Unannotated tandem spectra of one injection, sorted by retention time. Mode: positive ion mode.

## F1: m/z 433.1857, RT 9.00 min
121.065 / 4; 159.150 / 4; 197.096 / 3; 219.192 / 5; 239.107 / 6;
243.101 / 3; 253.122 / 5; 267.101 / 5; 295.132 / 3; 299.127 / 5;
303.338 / 6; 309.112 / 4; 309.148 / 5; 313.107 / 4; 313.143 / 5;
327.122 / 6; 327.159 / 4; 341.139 / 4; 355.118 / 4; 355.154 / 6;
359.149 / 5; 373.128 / 5; 373.163 / 6; 383.149 / 4; 387.180 / 4;
401.161 / 6; 415.176 / 8; 433.184 / 100

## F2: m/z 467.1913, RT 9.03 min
93.071 / 8; 95.050 / 8; 107.086 / 7; 133.101 / 7; 145.101 / 6;
157.102 / 6; 165.091 / 7; 171.117 / 7; 173.096 / 11; 183.081 / 6;
185.096 / 8; 191.070 / 7; 225.127 / 7; 227.107 / 9; 249.127 / 6;
271.133 / 7; 277.123 / 7; 303.339 / 14; 311.127 / 8; 357.133 / 9;
361.143 / 9; 361.180 / 6; 363.161 / 7; 407.189 / 10; 431.183 / 8;
439.213 / 7; 449.199 / 10; 467.189 / 100

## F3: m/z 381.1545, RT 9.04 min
159.081 / 9; 197.096 / 10; 243.101 / 9; 251.106 / 11; 261.112 / 10;
261.128 / 12; 265.123 / 13; 275.107 / 10; 275.143 / 11; 279.138 / 14;
289.122 / 10; 293.117 / 15; 293.154 / 18; 303.122 / 11; 303.139 / 11;
307.134 / 19; 307.169 / 15; 321.115 / 21; 321.151 / 27; 321.185 / 11;
335.128 / 17; 335.165 / 14; 349.127 / 10; 349.144 / 11; 353.139 / 11;
353.174 / 17; 363.161 / 16; 381.152 / 100

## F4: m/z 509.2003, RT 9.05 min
109.065 / 5; 119.086 / 5; 121.102 / 5; 125.060 / 6; 135.081 / 6;
137.060 / 6; 139.075 / 5; 147.117 / 4; 149.096 / 4; 155.071 / 6;
163.075 / 5; 167.071 / 6; 175.076 / 5; 175.112 / 7; 201.091 / 5;
211.076 / 5; 213.091 / 5; 227.107 / 5; 241.122 / 5; 243.102 / 5;
271.096 / 5; 303.336 / 8; 311.167 / 5; 347.254 / 4; 353.139 / 5;
375.145 / 5; 417.080 / 5; 509.200 / 100

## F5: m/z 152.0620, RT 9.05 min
53.033 / 1; 81.070 / 2; 87.007 / 1; 95.982 / 1; 108.089 / 1;
109.065 / 2; 110.061 / 2; 110.069 / 2; 110.105 / 1; 124.076 / 3;
124.084 / 3; 134.105 / 1; 152.062 / 100

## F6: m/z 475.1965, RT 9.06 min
95.086 / 3; 157.101 / 4; 163.075 / 3; 177.091 / 3; 235.112 / 3;
237.127 / 3; 239.107 / 4; 253.086 / 3; 277.123 / 3; 281.117 / 3;
303.337 / 4; 305.153 / 3; 309.112 / 3; 355.155 / 3; 369.169 / 4;
383.149 / 3; 397.164 / 4; 411.180 / 4; 415.140 / 3; 415.175 / 5;
429.192 / 3; 431.169 / 4; 443.133 / 4; 443.171 / 5; 457.148 / 3;
457.185 / 8; 457.220 / 3; 475.194 / 100

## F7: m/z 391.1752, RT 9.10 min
211.112 / 6; 225.091 / 5; 227.107 / 6; 239.107 / 7; 243.101 / 7;
253.086 / 6; 253.122 / 7; 257.100 / 6; 257.117 / 8; 267.102 / 6;
267.138 / 5; 271.097 / 6; 271.133 / 9; 285.112 / 8; 285.148 / 7;
299.127 / 7; 303.122 / 6; 303.338 / 8; 313.107 / 7; 313.142 / 8;
317.136 / 9; 327.159 / 5; 331.115 / 10; 331.151 / 10; 341.138 / 5;
345.168 / 7; 373.163 / 10; 391.174 / 100

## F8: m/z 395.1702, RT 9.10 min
173.096 / 10; 215.107 / 11; 217.086 / 10; 217.971 / 20; 225.091 / 10;
233.133 / 9; 247.111 / 11; 253.122 / 10; 257.117 / 12; 263.106 / 10;
275.107 / 12; 279.101 / 11; 289.123 / 13; 303.123 / 10; 303.339 / 24;
307.133 / 15; 317.138 / 14; 321.112 / 9; 321.149 / 15; 335.111 / 13;
335.128 / 17; 335.167 / 20; 349.144 / 14; 349.180 / 12; 363.142 / 10;
367.155 / 11; 377.176 / 10; 395.169 / 100

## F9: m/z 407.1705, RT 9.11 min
201.091 / 4; 213.091 / 5; 215.107 / 4; 217.086 / 5; 225.091 / 4;
227.107 / 5; 229.123 / 4; 241.086 / 4; 245.117 / 3; 255.101 / 5;
255.138 / 5; 269.117 / 7; 273.112 / 4; 283.097 / 4; 283.133 / 5;
287.128 / 4; 301.106 / 5; 301.143 / 4; 303.328 / 3; 311.128 / 3;
315.123 / 5; 329.102 / 4; 329.136 / 5; 347.148 / 5; 347.165 / 5;
375.141 / 9; 389.155 / 6; 407.169 / 100

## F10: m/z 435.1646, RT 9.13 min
147.081 / 3; 161.096 / 3; 163.076 / 3; 173.096 / 4; 187.076 / 3;
201.092 / 3; 211.112 / 3; 213.091 / 4; 218.094 / 7; 225.091 / 3;
225.127 / 3; 241.122 / 4; 265.123 / 3; 269.117 / 4; 297.112 / 3;
297.149 / 3; 303.338 / 8; 311.128 / 4; 315.122 / 4; 315.158 / 3;
325.144 / 3; 329.102 / 3; 343.117 / 3; 357.133 / 3; 403.139 / 6;
417.154 / 7; 417.190 / 6; 435.163 / 100

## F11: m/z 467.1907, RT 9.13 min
119.086 / 9; 121.065 / 6; 123.081 / 7; 135.080 / 6; 159.081 / 6;
161.060 / 6; 165.054 / 7; 177.091 / 6; 185.096 / 9; 191.107 / 7;
197.096 / 5; 209.095 / 6; 215.107 / 7; 223.111 / 6; 227.107 / 7;
229.086 / 6; 241.086 / 5; 251.142 / 6; 255.138 / 6; 265.122 / 6;
277.122 / 6; 303.340 / 11; 361.144 / 7; 407.187 / 7; 417.157 / 5;
421.196 / 7; 435.164 / 7; 467.189 / 100

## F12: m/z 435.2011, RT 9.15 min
121.101 / 5; 185.096 / 5; 203.106 / 5; 215.107 / 6; 239.107 / 5;
241.122 / 5; 243.101 / 5; 257.117 / 6; 265.122 / 6; 269.117 / 6;
279.102 / 5; 283.133 / 5; 287.128 / 7; 297.112 / 6; 301.143 / 6;
303.335 / 9; 311.127 / 7; 325.144 / 5; 343.116 / 6; 343.154 / 7;
357.134 / 8; 357.170 / 5; 375.144 / 7; 389.158 / 6; 403.138 / 7;
417.155 / 9; 417.190 / 6; 435.199 / 100

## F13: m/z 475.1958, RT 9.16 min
95.050 / 3; 95.086 / 3; 107.086 / 4; 109.065 / 3; 135.081 / 4;
187.112 / 4; 189.091 / 3; 199.112 / 3; 253.123 / 3; 255.102 / 3;
265.122 / 4; 277.122 / 3; 303.341 / 6; 305.118 / 3; 341.139 / 3;
369.170 / 4; 397.165 / 4; 411.178 / 3; 415.140 / 3; 415.175 / 5;
425.159 / 3; 431.169 / 3; 431.202 / 3; 443.136 / 4; 443.171 / 7;
457.186 / 7; 457.221 / 3; 475.195 / 100

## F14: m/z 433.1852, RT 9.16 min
86.097 / 4; 107.086 / 3; 219.275 / 3; 223.112 / 3; 239.107 / 4;
239.143 / 3; 241.122 / 4; 267.102 / 4; 271.133 / 3; 277.122 / 3;
281.118 / 4; 285.112 / 3; 285.149 / 3; 299.128 / 3; 303.343 / 5;
309.149 / 3; 313.107 / 3; 313.144 / 4; 327.122 / 3; 327.159 / 4;
341.139 / 3; 355.153 / 5; 373.129 / 3; 373.162 / 6; 401.161 / 6;
415.140 / 4; 415.174 / 6; 433.184 / 100

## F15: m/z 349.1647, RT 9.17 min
173.096 / 5; 201.091 / 7; 201.127 / 5; 211.111 / 6; 215.107 / 6;
229.086 / 8; 229.122 / 8; 243.102 / 7; 243.139 / 6; 257.081 / 7;
257.118 / 6; 261.112 / 5; 271.097 / 6; 271.133 / 10; 275.128 / 6;
275.144 / 5; 289.107 / 13; 289.123 / 6; 289.144 / 9; 289.159 / 6;
303.122 / 5; 303.139 / 5; 303.159 / 6; 317.099 / 7; 317.135 / 7;
321.151 / 6; 331.150 / 8; 349.161 / 100

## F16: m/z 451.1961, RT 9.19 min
161.097 / 5; 173.096 / 6; 201.091 / 7; 207.065 / 5; 213.091 / 5;
218.239 / 12; 227.107 / 5; 229.086 / 5; 229.123 / 5; 259.096 / 5;
261.111 / 5; 269.117 / 5; 271.096 / 6; 271.133 / 5; 285.112 / 5;
295.132 / 6; 299.127 / 6; 303.343 / 14; 313.083 / 5; 313.105 / 6;
327.122 / 5; 335.164 / 5; 377.122 / 5; 391.136 / 5; 407.169 / 6;
419.134 / 5; 423.181 / 5; 451.194 / 100

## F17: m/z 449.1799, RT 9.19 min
119.086 / 3; 157.101 / 3; 197.096 / 3; 213.091 / 3; 219.103 / 3;
219.115 / 7; 225.091 / 3; 239.107 / 4; 241.122 / 3; 255.102 / 3;
265.122 / 4; 269.117 / 3; 297.112 / 3; 301.143 / 3; 303.337 / 7;
311.127 / 4; 329.139 / 4; 339.124 / 3; 357.132 / 3; 371.149 / 4;
387.179 / 3; 389.159 / 5; 403.173 / 3; 405.189 / 3; 417.119 / 3;
417.154 / 4; 431.170 / 3; 449.178 / 100

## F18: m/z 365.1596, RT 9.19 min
201.091 / 6; 203.106 / 5; 213.091 / 8; 217.086 / 6; 227.107 / 7;
245.117 / 10; 249.127 / 6; 255.102 / 6; 259.133 / 8; 263.106 / 7;
263.143 / 5; 273.112 / 8; 277.122 / 7; 287.128 / 8; 291.138 / 9;
305.101 / 7; 305.118 / 11; 305.138 / 13; 305.157 / 11; 319.133 / 6;
319.154 / 7; 319.170 / 6; 333.130 / 8; 333.225 / 11; 337.144 / 8;
337.180 / 8; 347.144 / 9; 365.158 / 100

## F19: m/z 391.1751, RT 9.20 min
201.091 / 4; 211.112 / 6; 225.091 / 5; 225.127 / 4; 227.107 / 5;
229.086 / 4; 229.122 / 4; 243.102 / 5; 253.085 / 5; 253.123 / 5;
257.117 / 6; 271.096 / 6; 271.133 / 5; 281.117 / 4; 285.112 / 7;
285.148 / 5; 299.128 / 8; 303.122 / 5; 313.107 / 5; 313.143 / 8;
317.136 / 5; 331.115 / 7; 331.152 / 9; 345.167 / 6; 359.110 / 6;
359.146 / 8; 373.162 / 5; 391.174 / 100

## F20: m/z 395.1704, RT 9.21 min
161.097 / 8; 173.097 / 9; 185.096 / 8; 215.107 / 11; 219.769 / 8;
243.102 / 8; 265.123 / 8; 275.108 / 9; 275.144 / 11; 279.138 / 9;
285.113 / 8; 289.123 / 9; 293.118 / 9; 293.154 / 8; 303.338 / 13;
307.134 / 14; 307.170 / 8; 321.113 / 9; 321.150 / 14; 335.131 / 19;
335.165 / 12; 349.144 / 10; 349.182 / 14; 363.123 / 10; 367.154 / 11;
367.191 / 8; 377.175 / 11; 395.166 / 100

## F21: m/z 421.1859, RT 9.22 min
119.086 / 4; 123.081 / 4; 133.102 / 4; 143.118 / 5; 177.091 / 4;
201.091 / 5; 218.122 / 10; 225.091 / 4; 251.107 / 5; 255.101 / 6;
265.122 / 4; 269.117 / 6; 271.133 / 5; 283.097 / 4; 283.133 / 6;
287.127 / 5; 297.113 / 5; 301.107 / 4; 301.143 / 7; 303.343 / 9;
315.123 / 6; 329.138 / 5; 343.117 / 5; 361.144 / 4; 361.165 / 8;
389.158 / 6; 403.176 / 7; 421.183 / 100

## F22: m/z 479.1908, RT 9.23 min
105.070 / 3; 109.065 / 3; 119.086 / 3; 121.065 / 3; 121.102 / 3;
133.065 / 3; 143.086 / 4; 145.065 / 4; 161.097 / 3; 167.070 / 3;
173.096 / 3; 177.091 / 3; 181.086 / 3; 224.820 / 3; 225.091 / 4;
253.123 / 3; 265.122 / 3; 269.117 / 2; 285.112 / 3; 287.127 / 3;
303.337 / 4; 313.107 / 3; 435.197 / 3; 441.282 / 3; 447.128 / 3;
447.216 / 2; 461.268 / 3; 479.189 / 100

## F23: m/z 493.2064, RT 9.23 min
86.097 / 6; 107.086 / 4; 113.060 / 4; 123.044 / 3; 143.086 / 3;
147.080 / 4; 151.076 / 4; 171.113 / 8; 172.097 / 4; 173.097 / 4;
179.071 / 5; 185.129 / 4; 197.096 / 4; 201.091 / 4; 203.140 / 8;
220.019 / 5; 239.106 / 4; 255.101 / 3; 259.112 / 3; 271.097 / 4;
281.117 / 5; 289.107 / 4; 303.344 / 8; 309.148 / 4; 461.143 / 4;
461.182 / 8; 475.246 / 4; 493.205 / 100

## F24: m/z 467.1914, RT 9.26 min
93.070 / 8; 121.065 / 7; 123.081 / 6; 149.096 / 7; 157.101 / 7;
163.075 / 10; 173.060 / 6; 173.096 / 10; 175.075 / 6; 177.055 / 7;
177.091 / 6; 189.091 / 7; 201.091 / 10; 203.107 / 9; 215.107 / 7;
217.123 / 7; 223.111 / 6; 283.097 / 6; 297.112 / 6; 303.330 / 10;
311.128 / 8; 319.134 / 11; 335.166 / 8; 421.202 / 8; 423.200 / 6;
449.195 / 7; 449.231 / 7; 467.189 / 100

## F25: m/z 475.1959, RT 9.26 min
81.071 / 3; 109.065 / 4; 133.101 / 3; 167.070 / 3; 177.091 / 3;
189.091 / 4; 199.076 / 4; 201.091 / 3; 211.111 / 3; 218.942 / 8;
223.112 / 3; 225.091 / 3; 255.102 / 4; 263.107 / 3; 295.133 / 5;
303.334 / 9; 309.113 / 4; 337.143 / 4; 383.150 / 3; 397.164 / 4;
415.139 / 4; 415.175 / 4; 429.191 / 4; 443.135 / 3; 443.172 / 8;
457.185 / 6; 457.220 / 4; 475.195 / 100

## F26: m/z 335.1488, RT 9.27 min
159.081 / 6; 173.096 / 8; 187.075 / 6; 187.112 / 7; 201.091 / 10;
201.127 / 5; 215.070 / 6; 215.107 / 11; 229.086 / 8; 229.123 / 9;
233.118 / 6; 243.102 / 9; 247.112 / 6; 247.133 / 6; 257.118 / 12;
261.112 / 8; 261.128 / 6; 275.091 / 8; 275.106 / 11; 275.128 / 15;
275.143 / 8; 275.163 / 5; 289.143 / 6; 303.086 / 6; 303.120 / 10;
307.134 / 9; 317.138 / 8; 335.148 / 100

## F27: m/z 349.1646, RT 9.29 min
173.096 / 6; 187.112 / 7; 201.091 / 6; 211.112 / 7; 215.107 / 10;
229.086 / 11; 229.122 / 11; 243.102 / 10; 243.138 / 8; 257.081 / 7;
257.117 / 10; 261.112 / 7; 261.128 / 7; 271.097 / 9; 271.133 / 10;
275.128 / 10; 289.106 / 15; 289.123 / 7; 289.144 / 14; 289.160 / 6;
299.128 / 6; 303.123 / 7; 303.159 / 8; 317.100 / 11; 317.136 / 8;
321.151 / 7; 331.154 / 8; 349.161 / 100

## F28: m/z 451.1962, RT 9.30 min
137.060 / 5; 137.096 / 6; 143.086 / 4; 165.091 / 5; 173.096 / 5;
201.091 / 6; 209.133 / 5; 213.128 / 4; 225.127 / 4; 229.086 / 6;
229.122 / 5; 231.102 / 4; 239.106 / 6; 251.143 / 5; 257.117 / 4;
295.132 / 5; 299.108 / 5; 303.341 / 13; 327.159 / 4; 332.925 / 5;
335.166 / 4; 341.138 / 8; 377.174 / 6; 391.194 / 5; 419.135 / 6;
419.169 / 8; 433.200 / 5; 451.194 / 100

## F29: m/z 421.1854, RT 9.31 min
147.081 / 4; 159.081 / 4; 161.060 / 4; 173.096 / 5; 189.092 / 5;
197.096 / 6; 201.090 / 5; 211.111 / 5; 227.106 / 6; 241.122 / 5;
255.101 / 5; 269.117 / 6; 283.133 / 8; 295.202 / 7; 301.106 / 5;
301.143 / 6; 303.337 / 10; 311.127 / 5; 315.122 / 5; 315.159 / 5;
325.143 / 4; 329.102 / 6; 329.138 / 4; 343.154 / 6; 375.180 / 4;
389.121 / 6; 403.175 / 7; 421.184 / 100

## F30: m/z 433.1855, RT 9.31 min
83.050 / 3; 135.081 / 3; 189.091 / 4; 201.091 / 3; 225.091 / 4;
229.123 / 3; 239.107 / 5; 267.102 / 4; 267.137 / 3; 281.117 / 4;
295.133 / 5; 299.128 / 4; 303.338 / 4; 309.149 / 4; 313.144 / 4;
323.127 / 3; 327.123 / 5; 327.159 / 5; 341.138 / 3; 355.152 / 5;
373.128 / 4; 373.164 / 8; 383.149 / 4; 387.181 / 3; 401.124 / 5;
401.159 / 5; 415.174 / 6; 433.184 / 100

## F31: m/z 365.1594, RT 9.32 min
159.081 / 6; 171.081 / 6; 189.091 / 7; 201.091 / 6; 203.107 / 7;
213.091 / 9; 221.096 / 7; 223.112 / 7; 227.107 / 6; 231.102 / 6;
235.112 / 11; 245.081 / 6; 245.118 / 9; 273.112 / 8; 277.123 / 7;
287.128 / 8; 291.102 / 7; 291.139 / 10; 305.118 / 13; 305.138 / 12;
305.154 / 12; 319.134 / 7; 319.172 / 6; 333.133 / 8; 337.145 / 8;
337.181 / 7; 347.168 / 10; 365.158 / 100

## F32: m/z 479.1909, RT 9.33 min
83.050 / 4; 105.071 / 3; 109.065 / 4; 135.081 / 3; 137.060 / 3;
149.096 / 3; 161.096 / 3; 167.071 / 3; 173.096 / 3; 175.075 / 3;
179.070 / 3; 187.076 / 3; 191.107 / 3; 209.096 / 3; 215.139 / 3;
217.086 / 3; 225.128 / 3; 227.107 / 3; 253.122 / 4; 259.097 / 3;
265.123 / 3; 275.127 / 3; 281.118 / 3; 299.062 / 3; 299.128 / 3;
303.342 / 5; 447.164 / 6; 479.189 / 100

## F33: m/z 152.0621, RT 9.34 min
72.980 / 1; 82.074 / 3; 96.089 / 2; 99.910 / 1; 104.916 / 1;
106.074 / 2; 108.089 / 1; 110.068 / 3; 124.076 / 3; 124.084 / 5;
124.121 / 2; 134.105 / 3; 143.876 / 1; 152.062 / 100

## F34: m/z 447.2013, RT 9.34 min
135.081 / 4; 215.107 / 4; 253.123 / 5; 267.101 / 4; 281.117 / 5;
283.133 / 4; 285.112 / 5; 295.132 / 6; 309.112 / 6; 309.148 / 4;
313.107 / 4; 323.163 / 4; 327.122 / 5; 327.159 / 5; 341.137 / 5;
355.117 / 7; 355.154 / 4; 369.132 / 4; 369.170 / 4; 387.144 / 6;
387.181 / 6; 401.159 / 6; 403.173 / 4; 415.139 / 6; 415.177 / 6;
429.154 / 6; 429.192 / 6; 447.200 / 100

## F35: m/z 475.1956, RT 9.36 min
109.065 / 3; 119.086 / 3; 121.102 / 3; 135.081 / 3; 161.096 / 3;
173.096 / 4; 177.091 / 4; 185.096 / 3; 220.776 / 6; 223.112 / 3;
239.106 / 3; 241.123 / 3; 264.196 / 3; 265.199 / 6; 269.117 / 3;
283.133 / 3; 303.329 / 4; 355.153 / 4; 397.163 / 3; 415.175 / 3;
429.191 / 4; 431.204 / 3; 443.135 / 3; 443.167 / 3; 457.150 / 4;
457.185 / 6; 457.222 / 6; 475.194 / 100

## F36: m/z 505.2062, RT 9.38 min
83.050 / 4; 107.086 / 3; 109.065 / 4; 119.086 / 3; 133.101 / 3;
135.081 / 4; 145.101 / 3; 147.080 / 3; 149.096 / 3; 189.091 / 3;
191.107 / 3; 199.075 / 4; 219.776 / 8; 221.081 / 4; 227.106 / 3;
231.102 / 3; 269.118 / 4; 303.326 / 4; 303.348 / 6; 325.143 / 4;
335.127 / 4; 349.180 / 3; 367.154 / 4; 473.145 / 4; 473.182 / 5;
487.158 / 4; 487.194 / 4; 505.204 / 100

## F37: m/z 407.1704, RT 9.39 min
95.086 / 4; 179.070 / 4; 185.096 / 4; 205.086 / 5; 213.091 / 4;
213.128 / 4; 223.112 / 4; 227.107 / 6; 231.102 / 4; 241.122 / 5;
245.117 / 4; 255.101 / 5; 259.096 / 4; 259.133 / 5; 269.117 / 5;
273.112 / 4; 283.133 / 4; 287.127 / 6; 297.112 / 5; 301.107 / 4;
301.143 / 4; 303.343 / 8; 311.127 / 4; 315.122 / 6; 329.138 / 5;
347.148 / 5; 375.142 / 8; 407.168 / 100

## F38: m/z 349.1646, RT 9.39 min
173.096 / 7; 187.112 / 6; 201.091 / 9; 211.112 / 7; 215.107 / 9;
229.086 / 8; 229.122 / 10; 243.101 / 8; 243.138 / 7; 257.081 / 6;
257.117 / 10; 261.112 / 7; 261.128 / 6; 271.096 / 8; 271.133 / 9;
275.091 / 7; 275.127 / 8; 275.143 / 6; 289.107 / 13; 289.122 / 10;
289.143 / 12; 303.121 / 7; 303.156 / 10; 317.098 / 7; 317.139 / 9;
321.150 / 7; 331.151 / 9; 349.161 / 100

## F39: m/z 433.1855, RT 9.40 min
121.065 / 3; 161.096 / 3; 175.076 / 4; 221.084 / 4; 239.107 / 4;
251.107 / 3; 253.086 / 3; 257.117 / 3; 267.138 / 3; 281.117 / 3;
285.113 / 3; 295.133 / 3; 299.091 / 3; 303.335 / 4; 313.143 / 3;
337.142 / 3; 341.139 / 3; 341.173 / 3; 355.116 / 3; 355.154 / 4;
373.126 / 3; 373.164 / 4; 383.148 / 3; 389.157 / 3; 401.120 / 3;
401.162 / 7; 415.175 / 4; 433.184 / 100

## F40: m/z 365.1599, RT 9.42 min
145.101 / 6; 201.090 / 6; 213.091 / 9; 217.086 / 8; 217.122 / 5;
227.069 / 5; 227.106 / 6; 231.101 / 7; 245.116 / 9; 255.101 / 7;
259.095 / 6; 259.132 / 7; 273.111 / 7; 277.121 / 11; 287.126 / 7;
291.121 / 7; 291.137 / 6; 305.100 / 6; 305.116 / 10; 305.134 / 13;
305.155 / 11; 319.132 / 6; 319.152 / 6; 319.169 / 6; 333.128 / 9;
337.142 / 6; 347.163 / 7; 365.156 / 100

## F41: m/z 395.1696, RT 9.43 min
119.086 / 12; 133.101 / 12; 153.066 / 27; 225.091 / 11; 229.086 / 11;
239.107 / 11; 243.102 / 11; 275.107 / 11; 275.128 / 11; 275.143 / 13;
279.138 / 14; 289.123 / 12; 289.159 / 11; 307.135 / 16; 317.118 / 11;
321.113 / 11; 321.149 / 18; 321.185 / 13; 335.131 / 19; 335.166 / 24;
349.143 / 11; 349.180 / 18; 363.192 / 23; 367.155 / 12; 367.191 / 13;
377.174 / 12; 377.212 / 16; 395.165 / 100

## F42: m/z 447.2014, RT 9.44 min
95.050 / 4; 135.081 / 4; 163.076 / 5; 173.096 / 4; 201.091 / 5;
211.112 / 5; 213.091 / 4; 215.107 / 5; 227.107 / 5; 255.138 / 4;
267.102 / 4; 267.138 / 6; 269.117 / 5; 281.117 / 5; 303.328 / 7;
309.113 / 7; 309.148 / 5; 327.158 / 4; 355.117 / 4; 355.154 / 4;
369.170 / 5; 383.186 / 4; 387.144 / 6; 387.180 / 5; 403.172 / 5;
415.138 / 8; 429.192 / 8; 447.200 / 100

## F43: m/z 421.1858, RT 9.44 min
109.065 / 4; 131.086 / 4; 201.091 / 4; 209.097 / 4; 219.101 / 4;
227.107 / 5; 237.128 / 4; 241.122 / 7; 255.102 / 5; 273.112 / 4;
283.096 / 4; 283.132 / 4; 289.294 / 6; 297.149 / 5; 301.107 / 4;
303.328 / 4; 303.348 / 4; 315.123 / 5; 329.101 / 5; 329.138 / 6;
333.149 / 4; 343.154 / 6; 361.127 / 6; 361.165 / 6; 389.121 / 4;
389.159 / 8; 403.176 / 5; 421.184 / 100

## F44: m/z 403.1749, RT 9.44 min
211.112 / 4; 213.127 / 4; 223.112 / 4; 227.107 / 4; 237.127 / 4;
241.122 / 5; 251.107 / 4; 255.102 / 4; 255.138 / 4; 265.122 / 4;
269.117 / 6; 279.138 / 4; 283.096 / 4; 283.133 / 6; 297.111 / 5;
297.149 / 7; 311.128 / 7; 325.143 / 7; 329.137 / 6; 343.115 / 6;
343.152 / 11; 353.137 / 4; 357.168 / 5; 371.112 / 5; 371.147 / 8;
385.165 / 8; 385.197 / 4; 403.174 / 100

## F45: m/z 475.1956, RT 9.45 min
107.086 / 4; 135.081 / 3; 137.096 / 3; 159.081 / 4; 161.097 / 3;
173.096 / 3; 177.091 / 4; 199.112 / 4; 222.894 / 4; 227.107 / 4;
241.122 / 4; 257.116 / 4; 263.106 / 4; 291.138 / 3; 303.334 / 4;
337.143 / 6; 341.138 / 4; 369.169 / 4; 383.111 / 3; 397.129 / 3;
415.141 / 4; 415.175 / 4; 431.205 / 4; 443.169 / 5; 457.150 / 3;
457.184 / 6; 457.222 / 5; 475.194 / 100

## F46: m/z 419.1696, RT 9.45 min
173.096 / 3; 173.133 / 3; 211.112 / 4; 213.091 / 3; 220.017 / 4;
225.091 / 3; 225.128 / 3; 231.102 / 3; 239.107 / 3; 241.123 / 4;
253.123 / 4; 255.138 / 3; 257.118 / 3; 267.102 / 3; 271.132 / 3;
281.118 / 4; 285.112 / 4; 299.128 / 5; 313.144 / 5; 327.123 / 5;
327.159 / 4; 341.138 / 5; 359.147 / 7; 373.164 / 4; 387.144 / 7;
401.160 / 3; 401.196 / 3; 419.169 / 100

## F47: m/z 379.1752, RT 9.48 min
159.081 / 6; 189.091 / 6; 199.112 / 7; 213.091 / 8; 215.107 / 6;
217.998 / 8; 227.106 / 8; 231.102 / 6; 245.118 / 7; 255.102 / 6;
259.096 / 6; 259.133 / 9; 273.148 / 7; 277.122 / 7; 287.091 / 7;
287.128 / 7; 301.140 / 8; 303.337 / 11; 305.154 / 9; 319.113 / 9;
319.133 / 10; 319.154 / 10; 319.173 / 8; 329.138 / 6; 347.144 / 8;
351.159 / 7; 361.164 / 6; 379.174 / 100

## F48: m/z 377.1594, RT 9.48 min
173.097 / 5; 197.096 / 5; 201.091 / 6; 211.112 / 5; 213.127 / 5;
215.106 / 5; 229.087 / 5; 229.123 / 7; 239.107 / 6; 243.102 / 6;
243.139 / 5; 253.123 / 5; 257.081 / 4; 257.118 / 7; 271.133 / 7;
285.111 / 5; 299.127 / 7; 299.163 / 5; 303.122 / 7; 303.343 / 5;
317.099 / 5; 317.136 / 13; 317.175 / 5; 331.151 / 6; 345.131 / 8;
345.167 / 5; 359.145 / 6; 377.158 / 100

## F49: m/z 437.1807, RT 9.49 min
109.065 / 4; 123.081 / 4; 149.096 / 3; 157.101 / 3; 173.096 / 4;
177.091 / 4; 213.128 / 3; 223.772 / 3; 225.091 / 4; 227.107 / 3;
239.106 / 4; 245.118 / 3; 253.123 / 4; 257.116 / 4; 281.117 / 3;
285.111 / 4; 299.128 / 4; 303.139 / 3; 303.337 / 4; 317.138 / 4;
335.164 / 3; 349.143 / 4; 377.137 / 4; 377.176 / 4; 391.189 / 3;
405.151 / 5; 419.222 / 3; 437.178 / 100

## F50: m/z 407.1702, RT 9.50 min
143.086 / 3; 189.091 / 3; 201.091 / 3; 209.133 / 3; 213.091 / 3;
227.107 / 4; 231.102 / 3; 241.086 / 3; 241.123 / 3; 245.117 / 4;
255.066 / 3; 255.102 / 4; 259.096 / 3; 269.117 / 5; 273.112 / 3;
287.128 / 4; 297.113 / 3; 301.160 / 4; 303.343 / 7; 315.122 / 5;
329.138 / 4; 333.132 / 3; 333.149 / 3; 347.146 / 6; 347.204 / 4;
375.142 / 8; 379.191 / 3; 407.168 / 100

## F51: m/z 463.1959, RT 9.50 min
69.034 / 3; 95.086 / 3; 119.086 / 3; 139.075 / 3; 175.076 / 3;
179.070 / 3; 199.112 / 3; 203.107 / 4; 243.102 / 3; 255.102 / 3;
265.123 / 3; 269.118 / 4; 283.133 / 3; 297.113 / 3; 303.335 / 5;
307.134 / 3; 311.127 / 4; 339.125 / 3; 343.116 / 3; 343.154 / 3;
357.168 / 3; 385.166 / 5; 403.137 / 3; 417.191 / 3; 431.133 / 3;
431.170 / 5; 445.185 / 7; 463.194 / 100

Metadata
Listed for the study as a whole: Synechococcus, environmental samples
Instrument: Orbitrap QExactive HF
Study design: Interlaboratory comparison of LC-MS/MS analysis of marine dissolved organic matter and algal extracts. Samples include algal extract, a marine DOM mixture, and their mixtures at different ratios, with blanks and QC.
Preparation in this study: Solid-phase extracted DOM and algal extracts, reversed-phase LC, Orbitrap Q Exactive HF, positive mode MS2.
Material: mixture of algal extract and marine DOM
Study: DOM Interlab-LCMS 2021 - lab15
Keywords: DOM, Interlab Study
